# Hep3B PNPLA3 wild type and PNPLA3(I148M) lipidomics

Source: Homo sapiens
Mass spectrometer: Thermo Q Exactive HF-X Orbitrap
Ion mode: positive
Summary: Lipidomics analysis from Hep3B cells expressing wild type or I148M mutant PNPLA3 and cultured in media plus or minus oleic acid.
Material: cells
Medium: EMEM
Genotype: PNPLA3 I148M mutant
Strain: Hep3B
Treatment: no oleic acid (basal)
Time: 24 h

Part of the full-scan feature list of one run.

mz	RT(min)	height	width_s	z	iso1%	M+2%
217.1045	0.89	8.4e6	8	1	9	-
215.1253	0.92	8.0e6	7	1	11	-
209.2011	0.93	7.7e6	7	1	15	-
273.1669	0.95	7.7e6	8	1	14	-
299.1098	0.98	8.1e6	6	1	12	2
415.2110	1.12	2.3e8	10	1	27	-
460.2687	1.12	1.5e8	10	1	29	5
432.2376	1.12	1.4e8	10	1	27	5
459.2484	1.12	4.6e7	11	-	-	-
281.1380	1.12	1.2e7	10	1	20	-
488.2995	1.12	7.4e6	10	-	-	-
474.2845	1.15	1.0e7	11	1	29	7
488.2639	1.17	1.5e7	11	-	-	-
460.2525	1.17	1.2e7	11	1	18	3
437.1929	1.18	3.1e7	11	1	26	-
453.1669	1.18	2.7e7	10	1	27	8
417.2170	1.18	1.1e7	10	-	-	-
225.1959	1.18	1.1e7	7	1	14	-
337.1042	1.23	8.2e6	8	1	21	-
244.2059	1.29	2.5e7	5	1	19	1
393.3290	1.40	2.1e7	5	2	53	-
304.2996	1.40	9.4e6	10	1	22	2
365.1357	1.43	1.3e7	10	1	22	3
496.3394	2.56	1.3e8	10	1	28	5
454.2924	2.63	1.7e7	6	1	24	4
464.3578	2.70	9.4e6	14	1	26	4
529.3989	2.72	1.2e8	10	1	29	5
522.3553	2.72	2.5e7	11	1	28	6
528.3928	2.72	7.9e6	10	-	-	-
487.3521	2.76	1.2e7	7	1	27	4
480.3083	2.80	7.8e6	9	1	26	5
524.3708	4.01	1.1e8	13	1	30	6
482.3239	4.06	3.5e7	8	1	26	5
436.3415	5.75	1.5e7	15	1	29	5
803.5424	5.76	2.9e7	12	1	55	16
391.2838	5.78	5.9e7	12	1	27	4
413.2657	5.78	4.5e7	12	1	28	4
429.2397	5.78	1.8e7	12	1	25	6
454.2923	5.78	1.2e7	12	1	30	5
701.6187	6.22	2.2e7	37	1	49	21
681.6501	6.25	1.0e7	20	1	49	11
723.6005	6.56	7.5e6	62	1	51	-
681.6501	6.59	1.0e7	75	1	45	12
745.6562	6.59	7.3e6	80	-	-	-
701.6187	7.14	2.7e7	75	1	49	-
884.5430	7.50	3.0e7	6	1	58	18
385.2733	7.50	1.8e7	6	1	27	5
752.5222	8.52	2.4e7	14	1	47	11
778.5378	8.76	3.5e7	23	1	49	-
812.5431	8.76	8.5e6	7	1	50	16
736.4906	8.81	7.7e6	7	1	42	12
838.5587	8.93	3.9e7	10	1	50	14
339.2891	8.93	1.6e7	11	1	22	3
385.2733	8.93	1.5e7	12	1	28	4
821.5320	8.93	9.8e6	11	1	46	13
675.5433	8.98	7.8e7	11	1	41	9
678.5064	9.21	1.5e8	13	1	39	9
700.4883	9.21	1.1e7	13	1	38	-
701.5588	9.22	1.6e8	11	1	45	11
723.5407	9.22	1.4e7	9	1	44	11
736.4907	9.25	8.5e6	7	1	46	13
854.5688	9.30	1.1e7	12	1	63	19
766.5376	9.33	1.4e7	13	1	46	-
804.5532	9.34	3.4e7	18	1	51	-
900.5591	9.42	1.0e7	6	1	56	19
762.5062	9.43	1.8e7	8	1	52	14
623.5029	9.43	9.2e6	6	1	41	9
704.5220	9.46	1.8e8	24	1	43	11
792.5532	9.46	1.3e7	14	1	48	13
726.5040	9.46	1.3e7	22	1	43	-
754.5376	9.48	9.7e7	13	1	47	-
756.5443	9.52	1.2e7	12	-	-	-
808.5116	9.60	1.5e7	8	1	50	15
712.4905	9.63	9.1e6	8	1	47	13
830.5687	9.69	1.3e7	16	1	52	-
752.5197	9.70	1.4e7	28	1	45	-
834.5271	9.72	8.2e6	9	1	52	15
730.5376	9.75	1.9e8	25	1	44	12
728.5221	9.75	1.2e7	14	1	43	-
876.5588	9.76	6.3e7	5	1	51	16
599.5028	9.76	5.8e7	6	1	46	10
859.5323	9.76	2.2e7	5	1	49	15
1227.7564	9.78	7.8e6	5	1	54	24
689.5587	9.79	1.4e8	11	1	43	10
738.5059	9.79	4.9e7	7	1	44	12
902.5746	9.85	5.4e7	10	1	53	16
625.5186	9.85	4.3e7	9	1	44	11
885.5481	9.85	1.7e7	10	1	58	19
856.5845	9.85	1.0e7	17	1	56	-
792.5532	9.94	1.2e7	14	1	47	-
778.5353	9.94	8.3e6	15	1	50	-
784.5118	9.96	2.0e7	8	1	49	13
734.4963	9.96	1.5e7	12	1	46	11
692.5222	10.03	6.4e7	11	1	41	10
714.5056	10.03	1.3e7	8	1	43	-
810.5270	10.06	1.1e7	10	1	52	18
818.5689	10.06	9.3e6	11	1	52	17
780.5532	10.12	9.9e8	12	1	49	13
802.5348	10.12	4.1e7	12	1	50	-
760.5124	10.12	1.2e7	10	1	51	-
1560.0995	10.12	1.1e7	8	1	86	57
1024.6770	10.18	3.4e7	8	1	62	22
828.5506	10.21	1.1e7	14	1	52	-
776.5211	10.21	8.3e6	7	1	42	-
806.5686	10.23	2.5e8	14	1	52	16
738.5062	10.27	1.9e8	8	1	46	13
597.4872	10.29	1.0e7	8	1	42	-
768.5533	10.33	3.8e7	13	1	45	-
756.5533	10.34	1.4e8	23	1	47	12
601.5184	10.36	1.0e7	6	1	47	9
878.5741	10.36	9.8e6	6	1	49	14
764.5218	10.39	2.0e8	9	1	47	12
718.5375	10.39	1.1e8	27	1	44	11
623.5026	10.39	8.5e6	9	1	41	-
902.5745	10.43	2.1e7	5	1	51	-
625.5185	10.43	1.8e7	5	1	42	-
685.6237	10.45	5.0e7	14	1	47	12
667.6130	10.45	1.0e7	13	1	47	14
794.5688	10.46	4.6e7	12	1	51	15
665.6551	10.46	1.1e7	12	1	52	-
339.2890	10.48	2.7e7	16	1	24	3
792.5750	10.48	1.9e7	13	1	46	-
714.5061	10.48	7.6e6	8	1	42	-
750.5642	10.48	7.4e6	11	1	48	12
744.5533	10.52	8.3e7	20	1	48	13
786.5276	10.57	1.3e7	9	1	47	15
752.5213	10.58	2.3e7	9	1	45	-
890.5748	10.58	1.1e7	6	1	48	17
613.5187	10.58	1.0e7	5	1	43	14
703.5743	10.63	1.3e9	12	1	44	11
1406.1413	10.63	1.5e7	9	1	94	52
759.5877	10.67	2.4e7	7	1	44	11
725.5562	10.68	3.8e7	14	1	43	13
570.5468	10.68	3.8e7	7	1	39	7
810.5279	10.68	8.7e6	11	1	58	-
1509.1369	10.70	1.0e7	6	1	90	34
518.4927	10.70	8.6e6	5	1	35	-
812.5428	10.70	7.2e6	8	1	64	19
536.5036	10.70	7.1e6	5	1	39	-
770.5689	10.72	4.2e7	11	1	49	13
685.6239	10.73	2.6e7	12	1	53	12
806.5690	10.74	8.2e8	10	1	51	16
828.5507	10.74	3.5e7	8	1	51	16
1612.1312	10.74	1.2e7	5	1	102	60
1512.0993	10.79	1.5e7	10	1	96	53
738.6463	10.80	1.2e8	10	1	48	11
369.3513	10.82	1.6e7	7	1	26	-
706.5377	10.83	1.0e9	12	1	42	11
832.5844	10.85	1.9e8	13	1	52	16
728.5196	10.85	5.4e7	9	1	43	-
1412.0677	10.85	2.0e7	8	1	83	39
764.5218	10.91	5.0e8	6	1	48	13
623.5026	10.91	1.9e7	6	1	48	10
1528.0364	10.91	1.5e7	5	1	97	58
1438.0830	10.91	1.4e7	11	1	99	36
1470.0519	10.91	1.4e7	6	1	94	47
700.5722	10.92	2.0e7	5	1	47	9
1496.0682	10.92	1.8e7	8	1	108	58
682.5603	10.92	7.7e6	6	1	54	-
820.5854	10.92	7.6e6	10	1	44	-
794.5691	10.94	2.0e7	11	1	57	-
729.5899	10.95	4.5e7	9	1	49	11
754.5354	10.98	2.5e7	23	1	42	-
732.5533	11.00	2.1e9	20	1	45	12
1464.0992	11.00	4.8e7	10	1	93	47
790.5374	11.01	2.1e8	10	1	49	16
1522.0837	11.01	1.9e7	8	1	100	55
732.4926	11.03	9.0e6	9	-	-	-
928.5906	11.04	2.0e7	6	1	54	21
1490.1150	11.06	1.6e7	13	1	94	45
651.5347	11.06	1.4e7	6	1	46	16
1514.1150	11.08	4.5e7	11	1	92	-
782.6534	11.10	1.0e7	10	1	55	-
782.6362	11.10	9.4e6	7	1	43	-
1564.1310	11.11	2.2e7	8	1	102	60
782.5688	11.13	1.6e9	11	1	49	14
1540.1306	11.13	2.2e7	13	1	86	-
804.5502	11.13	1.1e7	11	1	49	-
752.5226	11.13	9.1e6	8	1	61	-
577.5192	11.14	1.0e7	8	-	-	-
880.5896	11.19	1.1e7	9	1	51	18
603.5341	11.19	1.0e7	10	1	47	-
808.5843	11.20	4.3e8	13	1	53	15
690.5065	11.20	5.7e7	8	1	43	10
1591.1511	11.20	7.8e6	11	1	50	-
836.5429	11.24	1.0e8	9	1	53	17
1472.0680	11.27	1.6e7	10	1	89	53
1548.1001	11.27	7.4e6	7	1	88	-
716.5220	11.29	6.2e7	11	1	48	-
740.5218	11.30	5.7e8	7	1	47	12
705.5899	11.30	5.8e7	11	1	44	12
599.5029	11.30	3.4e7	7	1	37	9
1480.0359	11.30	1.9e7	6	1	93	48
1498.0838	11.32	1.9e7	7	1	93	48
1506.0514	11.33	1.3e7	6	1	94	50
762.5276	11.36	4.4e7	26	1	45	13
1517.1348	11.36	2.0e7	11	1	48	-
758.5690	11.38	1.4e9	17	1	48	13
904.5902	11.39	2.5e8	7	1	54	16
627.5341	11.39	2.3e8	6	1	44	10
887.5635	11.39	8.5e7	6	1	52	17
1653.0947	11.39	2.1e7	7	1	99	49
1645.1266	11.39	8.8e6	7	1	108	65
625.5186	11.40	2.2e7	10	1	45	-
1791.1479	11.40	7.5e6	5	1	102	70
766.5372	11.42	4.8e8	11	1	50	13
1524.0995	11.42	1.7e7	11	1	94	45
1532.0681	11.42	1.2e7	8	1	100	48
577.5186	11.43	2.3e7	15	1	36	10
1542.1457	11.46	1.1e7	16	1	88	40
792.5519	11.52	3.4e7	8	1	52	17
716.5220	11.55	1.4e8	7	1	44	12
780.5508	11.55	1.9e7	19	1	48	-
663.4532	11.55	1.8e7	13	1	40	11
575.5028	11.55	1.0e7	7	1	41	-
717.5891	11.56	2.7e7	13	1	45	16
603.5339	11.56	7.7e6	11	1	43	13
680.4794	11.58	8.8e6	13	1	40	12
770.5690	11.59	1.4e7	13	1	50	-
807.5705	11.59	8.3e6	61	-	-	-
812.5430	11.62	1.2e8	9	1	51	15
601.5186	11.64	1.1e7	9	1	43	-
742.5377	11.65	2.0e8	9	1	45	12
820.5845	11.67	1.6e7	10	1	54	-
748.5270	11.68	2.0e7	7	1	51	15
796.5843	11.70	2.0e7	13	1	53	16
720.5532	11.71	1.6e8	11	1	44	11
838.5583	11.71	3.9e7	10	1	47	14
775.5944	11.76	1.4e7	20	1	49	15
753.6127	11.77	6.8e8	11	1	45	12
752.6065	11.77	4.3e7	11	-	-	-
778.5374	11.77	2.0e7	7	1	46	-
774.5428	11.77	7.9e6	10	1	50	-
834.5998	11.80	4.0e7	16	1	54	16
754.5364	11.80	1.2e7	14	1	42	-
784.5844	11.84	6.6e8	15	1	49	13
808.5842	11.84	1.6e8	16	1	49	-
748.5751	11.84	7.0e7	17	-	-	-
788.5429	11.84	3.3e7	11	1	46	15
746.5690	11.89	5.8e8	17	1	46	-
749.5782	11.89	1.4e7	17	1	14	-
711.5656	11.90	1.6e7	8	1	38	11
810.5994	11.95	2.1e8	20	1	51	14
772.5846	11.96	1.7e8	34	1	48	13
742.5376	11.96	5.6e7	9	1	42	13
704.5218	11.99	2.1e7	10	1	45	-
766.5377	12.00	2.3e8	9	1	48	-
906.6058	12.00	2.2e7	6	1	57	21
625.5186	12.00	1.1e7	8	1	40	-
629.5499	12.02	2.0e7	6	1	46	13
792.5526	12.03	1.6e7	14	1	55	-
768.5512	12.05	8.6e7	11	1	42	12
796.5844	12.09	6.5e7	16	1	50	-
730.5377	12.09	4.1e7	9	1	44	-
724.5273	12.11	2.6e7	8	1	47	13
822.6001	12.11	1.9e7	19	1	53	16
754.5377	12.16	1.1e8	7	1	46	12
520.5086	12.16	5.4e7	7	1	39	7
538.5191	12.16	4.2e7	7	1	39	8
780.5525	12.16	2.1e7	12	1	54	-
560.5010	12.16	1.6e7	8	1	36	10
750.5430	12.18	2.2e7	10	1	48	11
814.5586	12.25	6.1e7	10	1	49	13
776.5441	12.25	1.3e7	13	1	46	-
838.5583	12.25	9.5e6	11	1	44	20
685.6237	12.29	8.6e6	31	1	45	-
798.5998	12.31	4.1e7	16	1	51	-
701.6186	12.31	1.4e7	29	1	49	13
794.6056	12.40	1.1e7	12	1	58	-
730.5381	12.41	1.4e7	7	1	45	-
731.6059	12.46	1.7e8	8	1	46	11
860.6157	12.46	2.6e7	7	1	58	-
834.6001	12.47	1.5e8	7	1	56	-
932.6220	12.47	7.3e6	5	1	53	18
756.5514	12.49	2.2e7	7	1	41	-
742.5377	12.49	1.7e7	8	1	43	16
836.6145	12.50	1.1e8	9	1	49	15
1468.1305	12.52	1.4e7	5	1	97	41
734.5690	12.53	1.2e9	8	1	45	12
906.6060	12.53	1.2e7	6	1	56	18
795.5702	12.53	8.0e6	18	-	-	-
862.6309	12.55	1.8e7	10	1	51	18
629.5499	12.55	1.3e7	6	1	45	13
1494.1463	12.56	3.9e7	7	1	88	46
818.5685	12.56	7.8e6	7	1	57	-
766.7566	12.59	9.0e6	10	-	-	-
754.4866	12.59	9.0e6	11	-	-	-
760.5846	12.60	3.0e9	17	1	48	12
792.5529	12.62	1.5e8	8	1	50	16
1520.1622	12.62	9.2e7	12	1	97	49
1552.1301	12.63	2.0e7	7	1	93	62
761.6698	12.65	9.3e6	14	1	24	-
1547.1816	12.68	3.0e7	15	-	-	-
1546.1778	12.72	3.0e7	16	-	-	-
1548.1850	12.73	1.6e7	15	1	41	-
840.5743	12.73	1.2e7	10	1	46	17
786.6001	12.75	8.1e8	19	1	49	14
820.5847	12.76	1.0e7	9	1	54	22
1572.1915	12.78	7.1e6	16	1	80	44
789.6094	12.79	2.1e7	20	1	19	-
1478.1152	12.79	1.6e7	9	1	99	42
757.6214	12.79	1.0e7	13	1	52	17
718.5377	12.81	2.4e8	8	1	41	12
808.5822	12.81	1.1e7	18	-	-	-
577.5187	12.82	2.0e7	9	1	45	11
1504.1308	12.82	1.8e7	11	1	91	48
983.8743	12.84	3.3e7	7	1	72	26
1462.0836	12.85	7.5e6	7	1	89	45
836.6156	12.88	4.8e7	25	1	54	18
1530.1418	12.88	8.5e6	19	1	83	-
744.5535	12.90	3.7e8	10	1	47	13
603.5342	12.90	2.2e7	10	1	43	-
1488.0994	12.90	9.9e6	7	1	95	43
810.6000	12.94	3.9e8	16	1	53	-
1512.1001	12.95	1.1e7	6	1	91	39
1554.1467	12.98	9.1e6	17	1	94	43
1528.1309	13.00	1.4e7	11	1	97	-
1578.1463	13.00	9.7e6	9	1	90	66
768.5532	13.03	1.3e9	9	1	49	13
1536.0994	13.03	7.9e7	7	1	102	53
627.5341	13.03	6.4e7	9	1	43	10
1558.0994	13.03	1.2e7	9	1	89	-
791.5638	13.04	3.4e7	15	-	-	-
790.5603	13.08	7.3e7	15	-	-	-
605.5499	13.08	1.5e7	14	1	37	9
792.5668	13.08	9.8e6	15	1	28	-
794.5679	13.11	8.3e7	7	1	51	15
684.5557	13.14	9.1e6	8	1	58	17
658.5398	13.16	9.0e6	11	1	46	14
744.5536	13.26	2.1e8	8	1	46	13
603.5343	13.26	1.3e7	8	1	44	-
808.5823	13.33	2.8e7	23	1	50	-
758.2216	13.35	9.6e6	14	1	78	66
776.5586	13.41	1.4e7	8	1	50	16
756.5529	13.41	9.3e6	10	1	48	-
563.4643	13.48	7.4e6	6	1	34	8
748.5849	13.59	5.7e7	17	1	48	-
639.4956	13.59	1.5e7	6	1	40	10
634.5402	13.59	1.4e7	6	1	42	9
718.5740	13.59	1.1e7	17	1	43	-
820.5839	13.59	9.1e6	8	1	56	-
589.4798	13.59	8.9e6	11	1	37	-
665.5111	13.62	9.1e6	9	1	50	12
758.5691	13.63	1.7e7	12	1	49	-
660.5558	13.63	1.2e7	9	1	44	10
774.6005	13.66	2.2e8	21	1	48	13
800.6159	13.66	7.5e7	18	1	52	15
794.5689	13.66	2.4e7	8	1	46	-
744.5898	13.66	1.2e7	20	1	43	-
797.5864	13.66	9.8e6	18	-	-	-
812.6159	13.68	1.4e8	18	1	52	14
770.5692	13.68	1.1e8	7	1	49	13
732.5534	13.68	4.6e7	9	1	44	-
838.6313	13.69	4.3e7	21	1	56	16
834.5979	13.69	1.0e7	19	1	54	-
796.5825	13.71	2.2e7	17	-	-	-
822.5976	13.80	8.2e6	20	1	53	-
752.5588	13.82	3.0e7	8	1	48	13
782.5685	13.87	2.1e7	9	1	47	-
548.5399	13.92	1.1e7	6	1	42	-
566.5504	13.92	9.6e6	6	1	38	9
588.5323	13.92	8.2e6	7	1	39	8
615.4956	13.93	1.4e7	7	1	39	9
610.5404	13.93	8.2e6	7	1	42	8
641.5113	13.98	7.8e6	7	1	45	12
746.6051	13.99	1.8e7	28	1	49	9
796.5847	14.12	5.2e7	7	1	50	15
770.5693	14.18	6.3e7	8	1	49	-
785.6527	14.25	2.4e7	13	1	50	14
610.5395	14.30	7.6e6	5	1	46	9
759.6371	14.31	6.8e7	14	1	48	12
822.5997	14.33	3.9e7	7	1	54	17
864.6468	14.33	1.8e7	20	1	55	19
784.5831	14.34	1.4e7	21	1	53	-
836.6136	14.36	1.1e7	11	1	56	-
720.5532	14.36	8.0e6	8	1	46	12
762.6002	14.42	2.3e8	16	1	49	13
814.6312	14.42	1.7e8	18	1	51	15
772.5845	14.42	4.4e7	10	1	53	-
811.6678	14.43	6.7e7	14	1	53	14
746.5690	14.48	3.1e8	8	1	46	12
605.5498	14.48	2.3e7	8	1	42	14
1534.1779	14.48	9.8e6	10	1	94	44
1492.1308	14.48	8.7e6	6	1	103	48
768.5512	14.49	9.8e6	10	1	45	-
788.6516	14.49	8.7e6	7	-	-	-
788.6158	14.54	6.5e8	24	1	50	14
1150.7818	14.56	7.2e6	7	1	69	29
810.5978	14.58	4.0e7	29	1	46	-
832.2400	14.58	1.8e7	12	1	82	69
796.5845	14.70	3.3e7	8	1	53	19
785.6529	14.74	4.0e7	16	1	51	15
838.6312	14.76	1.2e7	19	1	52	-
686.5723	14.86	7.2e6	6	1	45	-
1134.7871	14.94	1.7e7	7	1	67	25
799.6683	15.09	2.4e7	16	1	52	16
591.4955	15.13	1.7e7	7	1	40	8
1160.0020	15.13	9.0e6	6	1	78	33
313.2733	15.14	3.9e7	7	1	20	2
586.5401	15.14	2.7e7	7	1	36	8
